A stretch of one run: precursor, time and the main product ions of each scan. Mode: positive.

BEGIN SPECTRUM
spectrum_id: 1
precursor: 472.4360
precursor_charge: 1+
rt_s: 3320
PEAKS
231.2020,100; 356.8700,76; 418.2920,32; 358.7170,31; 149.1660,28; 374.8830,25; 73.9820,23; 454.3420,23; 70.9281,22; 127.0791,21
343.1021,17; 360.7201,17; 402.7600,16; 85.0950,15; 220.1921,14; 384.6880,14; 403.1500,14; 427.8910,13
END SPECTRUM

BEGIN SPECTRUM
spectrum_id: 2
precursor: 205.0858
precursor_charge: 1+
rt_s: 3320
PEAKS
177.9280,100; 149.8921,68; 114.9111,49; 132.9850,42; 187.8741,33; 159.7990,27; 148.9630,25; 145.9750,24; 163.9990,23; 132.1151,21
121.0740,19; 191.0530,17; 56.9860,17; 190.1270,16; 124.9680,14; 135.0400,14; 120.0871,13; 82.9441,13
END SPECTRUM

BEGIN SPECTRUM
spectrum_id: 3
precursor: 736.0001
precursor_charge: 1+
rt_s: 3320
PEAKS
102.1130,100; 509.9531,44; 383.7420,42; 74.1080,39; 551.8750,34; 617.8110,29; 658.0081,26; 467.7420,26; 425.7470,26; 481.7990,23
440.7750,22; 538.9951,21; 553.0970,19; 619.0790,17; 482.6540,17; 468.1180,17; 469.7061,16; 384.2031,15
END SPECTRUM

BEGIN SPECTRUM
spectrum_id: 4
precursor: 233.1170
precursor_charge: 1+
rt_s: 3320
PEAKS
56.9350,100; 177.1040,63; 215.0890,49; 159.0930,36; 145.0650,35; 105.0281,35; 172.9371,34; 190.9951,29; 121.0430,29; 95.1010,27
58.9540,25; 163.0340,24; 119.1410,22; 149.0731,20; 109.0870,18; 135.0721,18; 81.0031,17; 177.9450,17
END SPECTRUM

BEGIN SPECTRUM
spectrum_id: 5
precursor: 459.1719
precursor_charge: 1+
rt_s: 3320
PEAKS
225.9651,100; 300.0330,76; 239.0530,68; 224.9671,67; 166.9880,62; 239.9581,57; 149.0471,53; 299.0621,45; 221.1260,40; 383.4151,40
296.1710,37; 159.0451,32; 168.0180,29; 150.0531,26; 73.0401,25; 222.1221,24; 91.0821,24; 221.8070,20
END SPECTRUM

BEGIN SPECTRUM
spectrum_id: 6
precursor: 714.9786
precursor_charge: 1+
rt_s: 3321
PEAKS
509.8760,100; 383.7870,66; 425.7390,43; 577.7930,33; 513.7370,33; 441.0240,32; 467.8521,29; 535.8090,27; 563.8030,25; 605.1080,25
482.7380,22; 398.7551,21; 120.9491,19; 399.8190,18; 483.1320,16; 537.2491,16; 466.5051,15; 541.7850,15
END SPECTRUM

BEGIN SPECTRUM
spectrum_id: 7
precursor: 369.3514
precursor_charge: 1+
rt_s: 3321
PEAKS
129.0361,100; 111.0411,81; 284.9951,52; 357.8000,51; 101.1001,49; 147.0650,48; 73.0350,36; 91.0110,31; 355.1530,27; 71.1041,22
57.0181,18; 149.0150,13; 301.0010,13; 268.9530,9; 167.0350,9; 54.9470,5; 150.9500,5; 298.8870,5
END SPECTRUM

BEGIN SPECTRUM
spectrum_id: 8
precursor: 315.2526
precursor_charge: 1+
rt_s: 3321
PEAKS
139.1500,100; 203.1021,85; 149.0040,65; 91.0630,62; 121.1510,52; 54.9651,43; 56.9621,42; 185.0280,40; 226.0590,40; 92.0291,36
71.0610,28; 81.0210,28; 225.0660,25; 149.9230,23; 227.0840,19; 69.0740,19; 187.1610,17; 93.1290,17
END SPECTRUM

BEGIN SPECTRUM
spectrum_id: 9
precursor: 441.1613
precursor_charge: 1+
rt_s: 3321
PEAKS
99.0630,100; 352.1521,41; 356.6960,35; 381.3210,12; 102.0900,9; 158.9441,7; 265.2300,6; 109.1010,4; 399.0430,4; 385.2120,4
135.0570,3; 83.0781,3; 354.3461,3; 382.7610,3; 95.1090,3; 111.0200,2; 357.2970,2; 355.7290,2
END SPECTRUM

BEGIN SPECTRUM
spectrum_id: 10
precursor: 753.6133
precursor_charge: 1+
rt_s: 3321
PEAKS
184.0830,100; 185.1130,26; 186.1230,12; 550.9570,4; 85.9680,3; 570.6461,2
END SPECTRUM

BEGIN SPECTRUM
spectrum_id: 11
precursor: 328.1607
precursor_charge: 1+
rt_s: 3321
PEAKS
239.0230,100; 221.1400,74; 225.0750,29; 98.9451,13; 91.0990,6; 227.0061,5; 73.0580,5; 56.8990,4; 251.8240,3; 125.1600,2
154.0971,2; 234.0131,2
END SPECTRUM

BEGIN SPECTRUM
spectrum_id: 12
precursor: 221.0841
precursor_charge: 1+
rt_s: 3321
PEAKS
148.9310,100; 73.0500,28; 91.0490,24; 93.0220,12; 75.0680,11; 209.0531,8; 177.0750,7; 121.0680,6; 56.9430,6; 107.0551,4
81.0690,4; 89.0350,4; 163.0351,3; 167.0720,3; 73.9110,3; 205.2140,3; 135.0510,3; 69.0740,3
END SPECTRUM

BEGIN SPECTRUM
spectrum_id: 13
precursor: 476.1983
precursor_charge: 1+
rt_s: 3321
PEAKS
372.1710,100; 142.0880,86; 240.0991,68; 224.0640,62; 301.1611,54; 239.1231,50; 298.1330,47; 88.1110,47; 166.9380,44; 241.1211,36
149.0490,35; 222.2230,33; 228.1050,33; 299.9630,31; 202.0080,27; 356.0490,27; 302.2760,26; 226.8930,25
END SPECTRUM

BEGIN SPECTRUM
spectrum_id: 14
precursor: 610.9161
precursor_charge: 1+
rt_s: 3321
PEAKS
356.0710,100; 355.0061,64; 510.8980,31; 426.6830,31; 221.0040,26; 300.0630,21; 355.3200,20; 468.7540,19; 73.1020,17; 238.9560,16
514.7540,15; 285.0300,14; 462.8681,13; 384.9320,12; 356.7861,12; 91.0420,12; 490.0521,12; 298.9410,11
END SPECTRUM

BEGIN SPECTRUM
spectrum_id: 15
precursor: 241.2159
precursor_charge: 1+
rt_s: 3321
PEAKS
56.9851,100; 68.9550,61; 97.0890,61; 223.0860,59; 109.0810,43; 83.0730,43; 114.1330,37; 213.0590,36; 185.1040,35; 54.9491,33
105.0441,30; 95.1021,29; 125.0600,29; 90.9870,27; 121.0190,27; 85.0870,27; 71.0340,26; 81.0110,26
END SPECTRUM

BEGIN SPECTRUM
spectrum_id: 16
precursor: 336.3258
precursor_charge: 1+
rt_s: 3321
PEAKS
319.1990,100; 69.0770,80; 89.0400,67; 109.0261,64; 81.0420,60; 56.9060,52; 118.9320,51; 123.1580,48; 97.0750,48; 121.0900,48
54.9040,47; 275.9570,41; 95.0700,40; 148.9671,38; 110.9120,35; 161.0220,35; 128.1590,33; 60.0790,33
END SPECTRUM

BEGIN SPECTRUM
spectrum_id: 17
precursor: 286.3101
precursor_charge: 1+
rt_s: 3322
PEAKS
57.0430,100; 270.0021,45; 71.0950,41; 83.0271,29; 96.9840,26; 152.9140,23; 226.1021,22; 85.0341,21; 269.0611,18; 258.2031,17
99.0361,17; 125.1380,16; 145.1171,16; 243.9391,16; 169.9840,13; 162.9690,13; 268.0231,12; 141.9940,12
END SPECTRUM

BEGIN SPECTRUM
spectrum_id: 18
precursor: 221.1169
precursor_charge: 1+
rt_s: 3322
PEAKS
91.0051,100; 73.0431,74; 74.0731,58; 91.9680,43; 138.0951,8; 161.9310,6; 96.0410,6; 166.1171,5; 179.9521,5; 208.1100,4
88.0110,4; 109.0031,4; 74.9600,4; 164.9651,3; 136.0450,3; 95.0890,3; 203.9791,3; 122.1620,2
END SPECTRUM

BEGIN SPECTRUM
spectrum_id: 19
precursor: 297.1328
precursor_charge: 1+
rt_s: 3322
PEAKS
227.0690,100; 225.0381,31; 72.9840,26; 90.9520,25; 81.0790,23; 226.0280,20; 228.9731,18; 283.0410,14; 56.9981,11; 281.0991,10
97.0980,10; 70.9840,7; 69.0370,7; 92.9960,6; 99.1030,6; 75.0591,5; 95.0190,5; 133.0190,5
END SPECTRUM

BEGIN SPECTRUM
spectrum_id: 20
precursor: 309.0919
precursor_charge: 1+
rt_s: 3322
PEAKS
58.9371,100; 123.0300,25; 57.0290,13; 117.0440,5; 277.1310,4; 95.0770,4; 249.1071,3; 211.1450,3; 213.0710,3; 147.0860,3
109.0900,3; 221.0850,3; 191.1671,2; 291.2551,2
END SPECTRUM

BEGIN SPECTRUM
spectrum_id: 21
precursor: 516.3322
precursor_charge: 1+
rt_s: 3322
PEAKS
102.0991,100; 119.1500,25; 355.3061,20; 327.2000,9; 88.0200,8; 84.9751,6; 498.5800,4; 56.9461,4; 135.0290,4; 215.0481,3
498.2641,3; 99.9270,3; 154.9831,2; 133.0600,2
END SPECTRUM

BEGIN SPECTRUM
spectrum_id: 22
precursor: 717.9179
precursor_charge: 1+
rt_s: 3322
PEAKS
386.7361,100; 523.8580,100; 512.9061,86; 428.7570,83; 608.0280,70; 580.9360,57; 495.8370,53; 471.1480,46; 544.8460,44; 400.7390,44
485.6540,37; 516.8430,34; 443.7540,29; 470.7370,28; 444.2880,28; 566.8441,27; 551.7340,27; 384.7120,24
END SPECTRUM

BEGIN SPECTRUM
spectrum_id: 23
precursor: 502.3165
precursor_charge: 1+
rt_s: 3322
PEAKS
88.0531,100; 485.2831,10; 118.9700,10; 327.1871,6; 74.0331,6; 102.0790,4; 352.7401,4; 89.0770,3; 425.0821,3; 283.1100,3
120.0630,3; 441.1110,3; 202.9830,2; 176.9640,2; 367.3910,2; 426.4640,2; 187.2421,2; 397.1070,2
END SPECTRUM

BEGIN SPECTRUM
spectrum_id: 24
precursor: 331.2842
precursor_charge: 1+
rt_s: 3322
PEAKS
98.9840,100; 56.9631,17; 55.0150,14; 81.0920,12; 313.0980,11; 91.0430,11; 95.0700,11; 148.9591,10; 108.0960,9; 85.1120,9
123.1080,8; 69.0010,8; 229.1740,8; 111.1060,7; 109.0131,7; 223.9521,7; 71.0510,6; 257.2941,6
END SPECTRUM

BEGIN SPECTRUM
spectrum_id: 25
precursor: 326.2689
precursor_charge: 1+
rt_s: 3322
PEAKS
241.9841,100; 59.0090,29; 56.9610,16; 88.0491,11; 121.0840,9; 183.1170,9; 242.7530,8; 284.2850,6; 85.0081,6; 117.1480,5
88.9940,5; 70.9751,5; 61.9260,4; 94.9990,4; 227.9291,3; 193.1350,3; 165.0730,3; 308.2480,3
END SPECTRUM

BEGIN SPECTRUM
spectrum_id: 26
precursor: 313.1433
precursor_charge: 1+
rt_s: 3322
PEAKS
139.1801,100; 203.0311,95; 91.0340,69; 226.1960,59; 121.0670,59; 148.9621,55; 54.9610,41; 81.0430,41; 71.0250,35; 56.9740,34
92.0740,34; 184.9651,28; 93.1180,26; 97.0300,23; 82.0010,18; 69.0020,18; 225.0320,16; 150.9880,16
END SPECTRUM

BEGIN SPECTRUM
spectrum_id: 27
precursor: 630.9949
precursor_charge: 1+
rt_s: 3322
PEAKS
355.7710,100; 370.7130,29; 398.0420,28; 397.6980,28; 439.8681,26; 354.9951,25; 481.9850,19; 481.6660,16; 584.0190,16; 454.8090,15
463.7180,13; 565.8231,12; 454.4480,10; 224.9740,10; 412.6640,9; 538.8181,9; 357.2531,8; 328.1270,8
END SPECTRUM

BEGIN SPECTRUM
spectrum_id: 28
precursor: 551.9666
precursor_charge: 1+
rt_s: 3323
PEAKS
383.7110,100; 425.7730,69; 467.9020,37; 509.8360,23; 239.1261,21; 221.1170,15; 223.0400,14; 224.9290,12; 227.0311,10; 240.9740,9
355.9510,9; 240.0920,9; 297.0991,7; 382.6580,6; 424.8240,6; 295.0900,5; 148.9921,5; 301.0721,5
END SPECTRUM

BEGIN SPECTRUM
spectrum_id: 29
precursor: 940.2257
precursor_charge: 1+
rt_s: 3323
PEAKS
512.0690,100; 496.7870,93; 412.9060,81; 538.7630,76; 539.1401,63; 454.7941,58; 620.9681,50; 384.8710,45; 578.8511,39; 512.7380,37
468.2770,34; 824.3760,33; 441.9470,32; 620.5341,30; 511.6780,28; 714.3821,27; 469.7180,26; 510.8860,26
END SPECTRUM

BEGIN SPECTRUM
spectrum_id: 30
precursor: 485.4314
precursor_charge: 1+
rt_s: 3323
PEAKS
58.9890,100; 102.0930,58; 401.8140,41; 356.6681,33; 357.7620,23; 373.6980,17; 202.0340,12; 284.2590,10; 391.4821,9; 385.0260,9
86.0141,9; 184.1981,9; 374.0510,8; 373.3720,8; 401.3860,7; 71.9011,6; 413.7840,6; 336.2910,6
END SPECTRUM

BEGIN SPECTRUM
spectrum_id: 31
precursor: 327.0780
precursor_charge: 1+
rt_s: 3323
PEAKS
239.0771,100; 221.0630,91; 225.0590,36; 99.0111,17; 72.9760,9; 243.9191,8; 90.9920,7; 109.0491,4; 233.9360,4; 71.0140,4
229.9450,4; 181.0550,4; 153.9510,4; 123.0881,3; 111.1501,3; 226.8161,3; 175.0330,3; 232.9820,3
END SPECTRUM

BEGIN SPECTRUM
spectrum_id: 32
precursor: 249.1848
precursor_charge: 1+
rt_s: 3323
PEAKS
56.9710,100; 232.1090,79; 162.1120,45; 221.9681,44; 58.9430,43; 203.9371,36; 194.0420,33; 208.0270,31; 79.0071,27; 99.0781,22
121.0421,21; 57.9480,19; 161.0400,19; 100.8721,18; 176.0561,18; 135.0621,17; 123.0031,16; 136.1130,15
END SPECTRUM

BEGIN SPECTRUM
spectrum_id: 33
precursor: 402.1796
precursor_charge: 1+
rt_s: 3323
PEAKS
99.0451,100; 226.0470,70; 240.0560,67; 225.0350,61; 295.9700,50; 239.0510,49; 222.0550,47; 100.0691,45; 221.0690,40; 300.0730,32
314.2010,27; 171.0531,26; 295.0480,20; 148.9870,20; 296.3501,19; 167.0680,18; 185.1230,17; 167.8801,15
END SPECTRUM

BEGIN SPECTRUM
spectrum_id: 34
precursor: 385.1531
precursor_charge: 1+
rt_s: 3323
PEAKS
227.1021,100; 358.8050,73; 225.0020,60; 226.0240,32; 223.1100,28; 149.0070,28; 221.0840,26; 238.9670,23; 300.9510,20; 73.0080,19
241.0500,18; 297.0270,17; 299.0740,17; 228.9600,16; 90.9690,15; 166.9940,14; 151.0160,12; 239.9660,10
END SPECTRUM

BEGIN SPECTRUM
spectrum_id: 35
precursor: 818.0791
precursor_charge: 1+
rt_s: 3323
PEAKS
553.0161,100; 356.7200,64; 525.9180,55; 468.7841,50; 584.9030,47; 184.1260,36; 511.0890,32; 441.8021,24; 483.8760,23; 484.9210,22
526.8990,18; 185.1270,18; 399.2800,17; 495.7910,15; 758.1100,15; 426.8800,14; 385.0300,14; 484.4100,14
END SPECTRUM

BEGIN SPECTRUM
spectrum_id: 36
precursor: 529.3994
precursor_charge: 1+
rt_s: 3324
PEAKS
183.9940,100; 102.1090,68; 104.0920,66; 511.3010,10; 85.1210,7; 511.6050,7; 346.3751,6; 487.1890,3; 513.9940,3; 256.1030,3
431.3830,3; 411.1100,2; 511.9260,2; 201.1420,2
END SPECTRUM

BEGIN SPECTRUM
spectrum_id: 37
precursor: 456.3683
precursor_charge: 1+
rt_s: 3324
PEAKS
102.1051,100; 73.9940,23; 88.0070,9; 356.7260,7; 372.7601,6; 85.1100,6; 243.1641,6; 271.0390,5; 386.6930,4; 400.3781,4
358.6610,4; 221.0520,4; 122.9600,3; 139.1320,3; 215.2701,3; 111.1321,3; 329.8831,3; 56.9050,3
END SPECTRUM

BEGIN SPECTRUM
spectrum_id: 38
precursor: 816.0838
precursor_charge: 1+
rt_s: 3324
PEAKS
184.1650,100; 550.9960,31; 756.1151,24; 524.7841,12; 355.0750,12; 466.7590,11; 524.1301,11; 482.8280,11; 493.7530,9; 467.1150,8
509.0450,8; 455.8070,8; 481.8331,7; 523.6771,7; 582.9500,7; 382.8170,7; 425.0530,6; 96.9790,6
END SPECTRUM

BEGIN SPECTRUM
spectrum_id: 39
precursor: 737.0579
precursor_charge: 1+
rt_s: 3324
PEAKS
658.9430,100; 553.0090,77; 384.7101,46; 525.8350,43; 510.9110,42; 426.7250,37; 468.9400,34; 619.7610,29; 399.7451,29; 585.0890,26
441.9030,23; 483.7241,22; 427.0981,19; 102.1231,17; 484.8830,17; 620.1901,15; 468.5481,15; 538.0080,14
END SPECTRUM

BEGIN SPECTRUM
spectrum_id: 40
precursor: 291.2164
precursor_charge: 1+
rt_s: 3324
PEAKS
121.0670,100; 197.0560,54; 56.9200,47; 105.0090,24; 178.9980,18; 123.0820,13; 207.1050,12; 81.1001,11; 99.0041,11; 218.9630,9
83.0481,9; 146.9451,8; 273.0040,8; 59.0471,8; 212.9680,8; 177.1950,7; 245.1180,7; 172.0350,7
END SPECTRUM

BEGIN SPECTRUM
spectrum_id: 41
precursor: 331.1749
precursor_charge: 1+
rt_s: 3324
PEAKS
98.9800,100; 271.0590,29; 229.0460,16; 313.2861,13; 71.0910,11; 116.9530,11; 91.1220,10; 54.9340,9; 81.0571,8; 123.1450,8
148.9700,7; 109.1251,7; 108.0100,7; 85.0970,7; 95.0391,6; 97.0291,6; 68.9511,6; 257.1100,6
END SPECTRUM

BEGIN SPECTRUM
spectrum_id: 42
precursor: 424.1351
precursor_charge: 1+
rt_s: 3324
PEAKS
98.9670,100; 353.7660,70; 355.6511,11; 354.6631,11; 101.0361,10; 85.1180,9; 356.1421,8; 367.7861,7; 406.2350,7; 407.4501,7
239.0421,6; 128.8580,6; 89.0880,6; 102.0211,6; 352.1280,5; 352.7870,5; 321.9290,5; 368.4090,4
END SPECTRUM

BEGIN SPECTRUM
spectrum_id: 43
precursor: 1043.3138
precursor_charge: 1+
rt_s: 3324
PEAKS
552.9330,100; 510.8180,69; 468.8481,53; 399.7140,37; 526.0200,37; 426.7241,33; 384.8990,27; 427.0880,21; 414.9700,18; 400.7071,17
484.0480,17; 468.0610,16; 356.9411,14; 441.8370,13; 584.7841,13; 522.8970,12; 558.0560,11; 518.5250,11
END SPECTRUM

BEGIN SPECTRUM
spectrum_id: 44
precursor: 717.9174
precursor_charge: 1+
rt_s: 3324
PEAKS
567.8330,100; 525.7531,86; 430.8011,84; 514.9070,80; 427.7010,79; 184.1200,79; 388.6931,58; 512.8030,57; 511.9970,55; 554.8770,48
582.9110,47; 486.9371,46; 659.7610,45; 513.1320,43; 480.8121,39; 539.9820,36; 552.2911,36; 470.8960,34
END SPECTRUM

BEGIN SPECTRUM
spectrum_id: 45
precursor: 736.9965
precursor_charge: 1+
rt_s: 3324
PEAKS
511.8210,100; 659.9680,90; 554.1071,58; 469.8660,56; 585.9760,52; 442.7410,43; 621.1960,40; 526.6380,40; 184.1190,40; 427.7270,39
428.1050,36; 483.8091,36; 385.9301,32; 526.9911,30; 540.8281,24; 620.8101,21; 484.7010,21; 482.7541,21
END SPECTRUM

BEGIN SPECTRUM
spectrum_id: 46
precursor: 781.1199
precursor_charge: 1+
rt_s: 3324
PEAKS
598.5500,100; 88.0580,81; 184.1180,54; 576.6690,37; 551.8800,33; 584.0020,21; 722.4120,17; 509.8681,15; 602.9141,15; 146.8460,14
468.0611,13; 484.6800,13; 147.1680,13; 514.7321,13; 552.4090,12; 358.6800,12; 610.7010,12; 524.5331,11
END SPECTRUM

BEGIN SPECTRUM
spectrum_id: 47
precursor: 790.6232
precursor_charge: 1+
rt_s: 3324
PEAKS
183.9970,100; 186.0230,21; 184.9890,16; 86.0490,6; 596.4930,5; 431.0480,5; 661.5080,5; 83.0601,4; 580.4450,4; 720.9661,4
544.3450,4; 353.1780,4; 775.8620,3; 163.8390,3; 731.6640,3; 491.5990,3; 701.2500,3; 534.3431,3
END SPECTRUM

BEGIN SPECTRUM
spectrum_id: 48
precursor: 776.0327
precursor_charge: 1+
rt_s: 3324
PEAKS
510.9290,100; 468.8620,56; 716.0280,54; 542.9610,53; 384.6830,51; 426.7340,46; 578.9530,40; 605.9860,35; 514.7310,33; 441.8240,27
483.9720,27; 553.0540,17; 399.7710,16; 356.7120,15; 467.8790,14; 564.8880,14; 592.1060,12; 526.7910,11
END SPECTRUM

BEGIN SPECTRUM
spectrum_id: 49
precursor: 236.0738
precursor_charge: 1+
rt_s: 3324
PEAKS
219.0960,100; 141.0200,70; 56.9431,67; 180.0630,59; 95.0770,35; 58.0070,21; 179.0611,20; 104.1190,19; 76.9620,12; 55.9010,11
107.0400,11; 105.0751,10; 208.0871,9; 194.0180,8; 59.0160,7; 121.0790,6; 124.0201,6; 135.0871,6
END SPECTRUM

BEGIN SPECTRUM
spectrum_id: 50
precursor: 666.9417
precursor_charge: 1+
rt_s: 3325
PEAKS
369.3961,100; 542.9631,27; 624.8120,23; 515.7390,19; 500.9211,13; 135.0630,12; 416.8150,12; 458.7980,12; 431.8020,11; 473.8100,10
161.1280,10; 189.1140,6; 625.3141,6; 147.1590,5; 83.0480,5; 487.7811,5; 201.0250,5; 229.2001,5
END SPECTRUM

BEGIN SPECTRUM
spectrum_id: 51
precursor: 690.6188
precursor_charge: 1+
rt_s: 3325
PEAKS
369.3351,100; 184.0270,33; 161.1270,21; 147.1351,19; 592.5090,15; 243.1391,15; 149.0941,14; 163.0700,12; 257.1170,12; 548.9930,11
521.6340,11; 570.5010,10; 522.0540,10; 464.9670,9; 507.9041,9; 369.8610,9; 485.7270,8; 454.3770,8
END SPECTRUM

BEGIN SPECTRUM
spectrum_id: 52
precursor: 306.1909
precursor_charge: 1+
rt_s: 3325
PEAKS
99.0640,100; 88.0591,74; 54.9430,20; 113.0990,19; 264.0410,17; 217.2110,10; 73.0471,10; 176.2121,9; 69.0360,9; 288.1170,8
84.9870,8; 246.2300,7; 222.1310,7; 161.0780,7; 232.0971,7; 151.0141,6; 125.0371,6; 161.9750,6
END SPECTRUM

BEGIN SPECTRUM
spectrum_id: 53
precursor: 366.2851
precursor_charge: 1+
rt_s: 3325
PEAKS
101.0840,100; 57.0411,95; 58.9380,90; 111.0811,66; 69.0890,66; 99.0881,52; 109.1140,49; 149.1290,48; 97.0900,47; 83.0680,46
157.1370,43; 320.1901,42; 348.2081,35; 202.2470,31; 74.0051,29; 331.3230,29; 85.9330,27; 55.0710,25
END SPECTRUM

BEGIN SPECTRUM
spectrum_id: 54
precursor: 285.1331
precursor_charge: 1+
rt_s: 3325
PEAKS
269.0180,100; 56.9820,87; 99.0220,69; 71.0330,42; 142.0390,42; 109.0820,38; 83.1170,35; 143.0430,35; 144.0340,34; 160.9770,31
89.0471,31; 62.9600,30; 271.0811,29; 54.9780,28; 95.1031,24; 69.0010,23; 81.0601,22; 85.0170,22
END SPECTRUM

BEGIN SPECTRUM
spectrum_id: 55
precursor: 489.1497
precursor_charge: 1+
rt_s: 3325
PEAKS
489.1551,100; 105.0831,17; 419.0490,17; 411.2260,14; 401.0500,13; 122.9610,10; 119.1520,6; 72.9700,5; 91.0450,4; 73.9650,4
328.2901,4; 166.9141,3; 376.9810,3; 101.9860,3; 149.0440,3; 317.1011,2; 95.0530,2; 377.3680,2
END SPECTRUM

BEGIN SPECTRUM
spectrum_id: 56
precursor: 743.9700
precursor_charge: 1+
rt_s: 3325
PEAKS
184.0820,100; 541.9270,65; 514.8930,51; 88.0900,49; 623.7350,44; 499.9340,33; 457.7180,30; 355.9650,29; 383.8591,24; 528.7991,24
458.0551,22; 622.9880,21; 729.3000,20; 430.7451,19; 513.8220,18; 472.7010,18; 513.2690,17; 581.7730,17
END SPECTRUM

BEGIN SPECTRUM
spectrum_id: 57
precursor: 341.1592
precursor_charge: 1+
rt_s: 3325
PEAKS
73.0461,100; 91.0330,93; 57.0140,62; 99.1040,58; 92.0621,45; 74.0260,43; 99.9890,39; 326.0220,37; 85.1070,23; 71.9431,15
325.3300,11; 88.0360,11; 83.0880,11; 211.0330,10; 271.2230,10; 250.9120,10; 229.2181,9; 136.9990,9
END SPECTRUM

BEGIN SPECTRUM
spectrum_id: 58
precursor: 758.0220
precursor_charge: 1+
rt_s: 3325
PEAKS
184.0320,100; 299.1100,77; 359.0461,44; 552.9670,32; 384.7690,27; 415.0940,24; 510.9940,23; 468.8400,23; 355.0361,21; 429.0600,20
166.9580,17; 426.7920,16; 239.1391,16; 525.7991,16; 503.1510,15; 221.0791,13; 281.0410,12; 399.7540,11
END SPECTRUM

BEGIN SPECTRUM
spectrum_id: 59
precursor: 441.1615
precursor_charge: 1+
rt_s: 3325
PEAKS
371.7400,100; 88.0830,49; 399.7130,40; 357.9521,37; 99.0230,31; 59.9301,18; 102.0891,18; 372.3330,17; 58.9470,15; 353.1060,15
355.6830,11; 100.0111,11; 315.2280,9; 159.1431,8; 358.6631,8; 108.9491,7; 327.1711,7; 356.7921,7
END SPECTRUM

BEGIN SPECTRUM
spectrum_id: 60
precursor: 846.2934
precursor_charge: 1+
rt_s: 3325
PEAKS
238.9150,100; 239.2710,85; 221.0970,83; 166.8960,75; 225.0890,65; 299.1080,64; 295.0400,51; 149.1280,43; 298.7310,35; 573.5330,30
124.8350,26; 286.2040,26; 369.0130,24; 703.9710,22; 483.5860,21; 369.3660,21; 705.3140,18; 724.1320,18
END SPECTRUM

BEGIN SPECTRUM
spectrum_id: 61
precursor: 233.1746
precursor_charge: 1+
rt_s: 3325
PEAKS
56.9110,100; 191.0701,49; 177.9480,47; 205.1350,46; 177.0970,43; 105.0420,41; 163.0240,38; 121.0810,35; 68.9830,33; 159.0080,33
135.0740,32; 106.8990,32; 148.9650,31; 175.0900,31; 217.1890,27; 147.0341,23; 144.9610,23; 58.9650,22
END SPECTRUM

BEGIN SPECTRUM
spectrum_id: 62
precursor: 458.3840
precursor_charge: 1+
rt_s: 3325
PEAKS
88.0780,100; 308.3441,80; 74.0870,50; 203.0000,40; 102.1221,32; 152.9981,27; 181.1170,26; 356.7320,18; 358.7220,14; 71.0080,13
60.0220,12; 397.9340,11; 371.1780,10; 86.0471,9; 326.3781,9; 366.4301,8; 339.0691,8; 268.2340,8
END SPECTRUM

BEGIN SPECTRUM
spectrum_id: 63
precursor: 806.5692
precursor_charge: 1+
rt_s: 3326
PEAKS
184.0641,100; 623.5930,14; 747.6000,7; 86.1180,5; 146.9850,3; 601.4941,2; 124.8910,2
END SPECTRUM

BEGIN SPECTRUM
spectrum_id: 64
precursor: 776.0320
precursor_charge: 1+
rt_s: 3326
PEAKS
512.9920,100; 718.0920,79; 580.9730,58; 386.6850,53; 544.8500,50; 428.7480,50; 470.8961,49; 607.9970,39; 516.7560,36; 511.9231,26
593.9370,25; 528.9790,25; 554.9620,22; 358.7440,21; 427.7061,20; 469.7300,20; 401.6851,18; 486.2870,17
END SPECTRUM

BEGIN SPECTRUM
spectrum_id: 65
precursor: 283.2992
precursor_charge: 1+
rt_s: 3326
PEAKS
142.0930,100; 88.1131,42; 54.9721,12; 57.0150,2
END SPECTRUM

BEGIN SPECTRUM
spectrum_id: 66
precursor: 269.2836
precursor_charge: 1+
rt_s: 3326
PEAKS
99.0051,100; 54.9260,30; 57.0140,11; 69.0480,6; 83.0130,5; 213.0191,5; 81.0510,5; 95.0410,4; 125.0940,4; 111.1160,4
241.1820,4; 195.1611,3; 152.9130,3; 109.1051,3; 185.0800,3; 71.0310,3; 251.0691,2; 209.0280,2
END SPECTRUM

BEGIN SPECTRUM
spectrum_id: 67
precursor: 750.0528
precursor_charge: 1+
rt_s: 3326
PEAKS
538.7950,100; 624.1141,51; 626.7700,50; 510.8501,50; 335.0150,47; 594.6921,46; 440.6960,44; 359.2610,43; 620.8070,39; 432.2821,39
581.2010,38; 689.9460,36; 356.9090,33; 629.9020,30; 452.0570,30; 372.7701,29; 582.1220,29; 514.7260,29
END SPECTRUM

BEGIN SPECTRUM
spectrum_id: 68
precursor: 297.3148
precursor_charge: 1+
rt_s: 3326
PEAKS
227.0880,100; 225.0650,42; 56.9940,28; 91.1030,27; 54.9191,25; 72.9400,19; 282.8430,18; 81.0340,15; 226.0530,14; 83.0480,12
71.0721,12; 97.0240,12; 281.0990,11; 85.0090,10; 92.9990,9; 75.0480,8; 228.8790,8; 137.1390,7
END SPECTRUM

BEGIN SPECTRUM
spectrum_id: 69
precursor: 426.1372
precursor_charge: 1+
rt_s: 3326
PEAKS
355.7260,100; 228.9170,24; 270.9960,18; 354.7360,9; 384.1280,6; 349.0020,6; 71.0510,5; 373.3630,3; 357.7731,3; 289.1100,3
356.8750,3; 397.9720,3; 397.6670,3; 85.0850,3; 87.9801,2
END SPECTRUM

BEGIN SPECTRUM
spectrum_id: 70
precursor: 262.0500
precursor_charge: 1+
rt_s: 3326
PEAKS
177.8571,100; 159.8490,38; 158.8810,33; 99.0030,27; 220.0410,23; 214.1421,16; 55.0410,12; 217.8791,10; 189.8150,9; 174.0360,9
109.0350,9; 120.1260,9; 172.0810,9; 234.0191,8; 173.2200,8; 133.0851,8; 108.1240,8; 86.0220,8
END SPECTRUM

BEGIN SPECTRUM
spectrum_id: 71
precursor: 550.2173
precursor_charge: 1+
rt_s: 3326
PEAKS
384.6960,100; 426.8340,60; 468.9160,42; 356.7950,32; 510.8790,18; 222.0861,6; 240.0400,5; 239.0950,5; 225.0380,4; 240.9940,4
221.0990,4; 425.8311,3; 383.8670,3; 223.0561,3; 227.0270,3; 295.2070,2; 296.0960,2; 440.8390,2
END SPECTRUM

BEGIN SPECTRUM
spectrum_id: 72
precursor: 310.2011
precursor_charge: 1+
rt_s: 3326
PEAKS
101.0700,100; 310.2040,99; 58.9330,66; 69.0030,34; 123.0450,33; 56.9220,28; 97.0930,26; 265.0031,19; 83.1030,14; 149.0041,12
120.9321,12; 109.0161,11; 293.2160,11; 214.1170,10; 100.0191,10; 141.9740,10; 134.9810,10; 292.1490,10
END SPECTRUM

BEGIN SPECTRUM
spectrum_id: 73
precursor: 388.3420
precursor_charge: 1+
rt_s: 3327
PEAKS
129.0450,100; 146.9950,50; 111.0250,45; 101.0721,30; 354.9770,19; 227.0380,18; 71.0001,17; 74.0660,12; 72.9990,10; 284.9920,9
224.0310,9; 226.0520,9; 225.1771,9; 228.0520,9; 301.9240,8; 56.9940,8; 91.0510,7; 241.0431,7
END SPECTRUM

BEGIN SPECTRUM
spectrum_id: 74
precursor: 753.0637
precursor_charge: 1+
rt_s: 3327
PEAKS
184.0701,100; 553.3220,13; 632.8130,13; 509.3451,10; 426.7901,9; 470.7840,7; 623.9791,7; 440.9220,7; 552.9800,7; 397.7610,7
668.6431,7; 633.4470,7; 693.1020,6; 253.1810,6; 88.1161,6; 483.9160,6; 484.4861,5; 555.8030,5
END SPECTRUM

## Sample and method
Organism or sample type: Homo sapiens
Mass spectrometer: Orbitrap Eclipse
This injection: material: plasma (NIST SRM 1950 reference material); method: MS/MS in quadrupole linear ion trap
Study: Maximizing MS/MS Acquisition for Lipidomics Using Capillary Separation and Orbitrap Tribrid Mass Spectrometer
